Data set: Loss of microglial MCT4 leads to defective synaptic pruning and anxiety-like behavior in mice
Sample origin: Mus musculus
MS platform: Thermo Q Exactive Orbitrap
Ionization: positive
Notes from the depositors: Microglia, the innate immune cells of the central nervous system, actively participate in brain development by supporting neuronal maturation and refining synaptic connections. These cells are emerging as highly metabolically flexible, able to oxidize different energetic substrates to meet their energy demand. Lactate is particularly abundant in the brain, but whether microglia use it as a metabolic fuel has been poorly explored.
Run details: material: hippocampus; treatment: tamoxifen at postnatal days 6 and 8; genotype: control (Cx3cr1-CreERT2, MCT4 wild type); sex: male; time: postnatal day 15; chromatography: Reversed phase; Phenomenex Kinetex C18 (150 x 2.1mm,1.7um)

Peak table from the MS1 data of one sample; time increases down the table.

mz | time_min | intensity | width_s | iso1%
302.176 | 3.82 | 2.2e5 | 3 | -
161.495 | 3.82 | 2.1e5 | 5 | -
310.664 | 3.82 | 1.9e5 | 7 | -
131.022 | 3.82 | 1.8e5 | 3 | -
124.042 | 3.82 | 1.5e5 | 3 | -
129.979 | 3.82 | 1.1e5 | 3 | -
91.505 | 3.83 | 5.2e5 | 1 | -
117.028 | 3.83 | 1.6e5 | 3 | -
108.524 | 3.83 | 9.0e4 | 4 | -
302.914 | 3.84 | 4.7e5 | 5 | -
113.960 | 3.84 | 1.9e5 | 7 | -
304.911 | 3.84 | 1.6e5 | 4 | -
166.983 | 3.84 | 8.7e4 | 2 | -
170.961 | 3.85 | 5.5e5 | 5 | -
140.951 | 3.85 | 4.3e5 | 7 | -
193.504 | 3.85 | 3.4e5 | 4 | -
216.981 | 3.85 | 3.1e5 | 4 | -
275.938 | 3.85 | 2.4e5 | 5 | -
122.543 | 3.85 | 2.1e5 | 3 | -
95.060 | 3.85 | 1.7e5 | 13 | -
200.018 | 3.85 | 1.5e5 | 4 | -
173.957 | 3.85 | 1.4e5 | 3 | -
92.503 | 3.85 | 1.4e5 | 3 | -
176.953 | 3.85 | 1.4e5 | 3 | -
310.855 | 3.85 | 1.3e5 | 4 | -
181.503 | 3.85 | 1.3e5 | 6 | -
159.990 | 3.85 | 1.1e5 | 7 | -
131.521 | 3.85 | 9.4e4 | 3 | -
199.975 | 3.85 | 8.9e4 | 3 | -
122.543 | 3.86 | 2.4e5 | 3 | -
119.014 | 3.86 | 2.3e5 | 12 | -
150.988 | 3.86 | 8.5e4 | 2 | -
131.930 | 3.86 | 3.6e5 | 7 | -
217.979 | 3.86 | 3.4e5 | 5 | -
308.858 | 3.86 | 2.2e5 | 5 | -
131.024 | 3.86 | 1.6e5 | 3 | -
300.277 | 3.86 | 1.5e5 | 5 | -
162.984 | 3.86 | 1.0e5 | 6 | -
210.128 | 3.86 | 8.6e4 | 2 | -
133.972 | 3.86 | 7.3e4 | 3 | -
175.492 | 3.87 | 5.3e5 | 6 | -
173.960 | 3.87 | 2.6e5 | 4 | -
110.011 | 3.87 | 2.0e5 | 3 | -
131.022 | 3.87 | 2.0e5 | 5 | -
73.532 | 3.87 | 1.9e5 | 5 | -
156.984 | 3.87 | 1.7e5 | 3 | -
182.962 | 3.87 | 1.6e5 | 13 | -
168.994 | 3.87 | 1.6e5 | 3 | -
133.927 | 3.87 | 1.6e5 | 3 | -
311.633 | 3.87 | 1.4e5 | 4 | -
182.996 | 3.87 | 1.3e5 | 2 | -
142.959 | 3.87 | 1.3e5 | 7 | -
134.045 | 3.87 | 1.2e5 | 7 | -
98.515 | 3.87 | 1.1e5 | 2 | -
325.921 | 3.87 | 1.1e5 | 7 | -
82.022 | 3.87 | 6.3e5 | 3 | -
150.996 | 3.87 | 4.8e5 | 11 | -
247.943 | 3.87 | 4.8e5 | 6 | -
211.988 | 3.87 | 4.4e5 | 3 | -
214.987 | 3.87 | 4.0e5 | 5 | -
110.009 | 3.87 | 2.6e5 | 5 | -
224.988 | 3.87 | 2.3e5 | 5 | -
193.989 | 3.87 | 2.2e5 | 6 | -
139.012 | 3.87 | 2.0e5 | 9 | -
282.131 | 3.87 | 2.0e5 | 3 | -
162.472 | 3.87 | 1.8e5 | 4 | -
354.932 | 3.87 | 1.8e5 | 6 | -
98.995 | 3.87 | 1.6e5 | 18 | -
198.011 | 3.87 | 1.6e5 | 5 | -
300.528 | 3.87 | 1.2e5 | 6 | -
125.038 | 3.87 | 1.2e5 | 9 | -
110.037 | 3.87 | 1.2e5 | 5 | -
212.986 | 3.87 | 1.1e5 | 4 | -
126.990 | 3.87 | 1.1e5 | 3 | -
124.041 | 3.87 | 1.0e5 | 2 | -
132.004 | 3.87 | 1.0e5 | 3 | -
115.522 | 3.87 | 9.5e4 | 3 | -
104.071 | 3.87 | 9.3e4 | 5 | -
225.987 | 3.87 | 9.1e4 | 3 | -
139.023 | 3.88 | 2.1e5 | 4 | -
157.994 | 3.88 | 2.1e5 | 7 | -
237.020 | 3.88 | 2.1e5 | 8 | -
155.003 | 3.88 | 1.8e5 | 5 | -
468.308 | 3.88 | 1.6e5 | 3 | -
127.045 | 3.88 | 1.2e5 | 8 | -
97.076 | 3.88 | 1.2e5 | 11 | -
339.904 | 3.88 | 1.1e5 | 4 | -
158.992 | 3.88 | 9.7e4 | 8 | -
184.074 | 3.88 | 7.3e4 | 6 | -
109.982 | 3.88 | 7.1e4 | 4 | -
102.037 | 3.88 | 5.5e5 | 4 | -
101.984 | 3.88 | 1.8e5 | 18 | -
221.994 | 3.88 | 1.4e5 | 10 | -
89.003 | 3.88 | 9.0e4 | 5 | -
778.698 | 3.89 | 9.2e4 | 2 | -
94.547 | 3.89 | 1.8e5 | 4 | -
80.050 | 3.89 | 1.0e5 | 11 | -
81.045 | 3.90 | 2.8e5 | 19 | -
282.910 | 3.90 | 1.2e5 | 8 | -
110.052 | 3.90 | 1.0e5 | 10 | -
196.039 | 3.90 | 1.0e5 | 2 | -
102.044 | 3.90 | 7.9e4 | 3 | -
82.022 | 3.91 | 5.8e5 | 3 | -
145.035 | 3.91 | 5.5e5 | 17 | -
151.006 | 3.91 | 4.5e5 | 10 | -
94.546 | 3.91 | 2.8e5 | 3 | -
133.033 | 3.91 | 2.4e5 | 2 | -
275.960 | 3.91 | 1.6e5 | 14 | -
107.518 | 3.91 | 1.3e5 | 13 | -
102.038 | 3.91 | 5.7e5 | 6 | -
155.010 | 3.91 | 9.3e4 | 7 | -
124.041 | 3.91 | 8.3e4 | 3 | -
116.107 | 3.91 | 8.2e4 | 11 | -
72.937 | 3.93 | 2.9e5 | 5 | -
138.991 | 3.93 | 1.2e5 | 2 | -
230.962 | 3.93 | 1.1e5 | 11 | -
134.081 | 3.93 | 8.3e4 | 3 | -
213.147 | 3.93 | 8.4e4 | 2 | -
310.948 | 3.93 | 6.9e4 | 2 | -
136.112 | 3.95 | 7.5e4 | 4 | -
155.003 | 3.95 | 8.3e4 | 4 | -
183.986 | 3.96 | 2.6e5 | 3 | 37
156.508 | 3.96 | 1.2e5 | 12 | -
117.066 | 3.96 | 1.2e5 | 15 | -
91.025 | 3.96 | 1.0e5 | 2 | -
77.999 | 3.96 | 3.7e5 | 5 | -
119.037 | 3.96 | 1.6e5 | 7 | -
172.038 | 3.96 | 1.2e5 | 11 | -
165.994 | 3.96 | 1.2e5 | 7 | -
82.019 | 3.96 | 1.1e5 | 8 | -
159.006 | 3.96 | 1.1e5 | 8 | -
194.118 | 3.97 | 1.8e5 | 13 | -
122.543 | 3.97 | 1.1e5 | 7 | -
339.904 | 3.97 | 9.6e4 | 12 | -
124.041 | 3.97 | 7.3e4 | 6 | -
159.084 | 3.97 | 6.6e4 | 2 | -
83.517 | 3.98 | 1.9e5 | 5 | -
184.990 | 3.98 | 8.8e4 | 2 | -
115.964 | 4.00 | 4.2e5 | 9 | -
182.977 | 4.00 | 1.5e5 | 13 | -
294.000 | 4.00 | 1.4e5 | 10 | -
130.050 | 4.00 | 9.4e4 | 7 | -
221.017 | 4.00 | 8.3e4 | 5 | -
114.961 | 4.00 | 6.7e4 | 2 | -
83.052 | 4.00 | 6.2e4 | 3 | -
132.035 | 4.00 | 3.3e5 | 5 | -
130.492 | 4.00 | 1.5e5 | 15 | -
113.960 | 4.00 | 1.4e5 | 5 | -
142.027 | 4.00 | 1.1e5 | 13 | -
139.014 | 4.00 | 1.1e5 | 4 | -
138.990 | 4.00 | 1.0e5 | 6 | -
122.551 | 4.00 | 9.5e4 | 4 | -
141.994 | 4.00 | 8.0e4 | 8 | -
111.016 | 4.00 | 7.3e4 | 2 | -
88.039 | 4.00 | 6.3e4 | 2 | -
110.033 | 4.01 | 1.2e5 | 2 | -
155.012 | 4.01 | 9.4e4 | 5 | -
175.501 | 4.01 | 9.3e4 | 6 | -
72.937 | 4.02 | 2.6e5 | 5 | -
85.067 | 4.02 | 8.5e4 | 5 | -
243.017 | 4.02 | 8.0e4 | 3 | -
84.066 | 4.02 | 7.8e4 | 3 | -
139.023 | 4.02 | 1.1e5 | 4 | -
194.975 | 4.02 | 8.7e4 | 6 | -
99.514 | 4.02 | 5.5e4 | 5 | -
154.985 | 4.03 | 5.3e5 | 4 | -
348.071 | 4.04 | 1.3e5 | 11 | -
179.991 | 4.04 | 1.2e5 | 4 | -
154.005 | 4.04 | 9.5e4 | 6 | -
331.915 | 4.04 | 8.5e4 | 8 | -
94.065 | 4.04 | 7.8e4 | 17 | -
173.078 | 4.04 | 6.8e4 | 12 | -
147.984 | 4.04 | 6.3e4 | 15 | -
196.008 | 4.04 | 5.4e4 | 2 | -
125.096 | 4.04 | 4.5e4 | 2 | -
90.507 | 4.04 | 6.8e5 | 4 | -
83.063 | 4.04 | 6.5e5 | 5 | -
112.520 | 4.04 | 4.1e5 | 3 | -
82.022 | 4.04 | 4.0e5 | 3 | -
212.012 | 4.04 | 2.9e5 | 14 | -
130.509 | 4.04 | 2.2e5 | 20 | -
182.994 | 4.04 | 1.9e5 | 7 | -
140.069 | 4.04 | 1.1e5 | 4 | -
122.552 | 4.04 | 1.1e5 | 5 | -
126.990 | 4.04 | 9.0e4 | 5 | -
131.011 | 4.04 | 7.5e4 | 2 | -
169.009 | 4.04 | 7.5e4 | 2 | -
313.929 | 4.04 | 6.6e4 | 4 | -
159.990 | 4.04 | 5.9e4 | 5 | -
191.968 | 4.04 | 4.4e4 | 2 | -
98.515 | 4.05 | 8.1e4 | 3 | -
136.062 | 4.05 | 6.7e4 | 4 | -
84.081 | 4.05 | 6.5e4 | 4 | -
260.011 | 4.06 | 1.3e5 | 4 | -
225.987 | 4.06 | 1.1e5 | 14 | -
98.515 | 4.06 | 9.8e4 | 5 | -
122.964 | 4.06 | 5.4e4 | 7 | -
140.011 | 4.06 | 3.9e5 | 16 | -
115.964 | 4.06 | 3.4e5 | 2 | -
112.520 | 4.06 | 2.3e5 | 2 | -
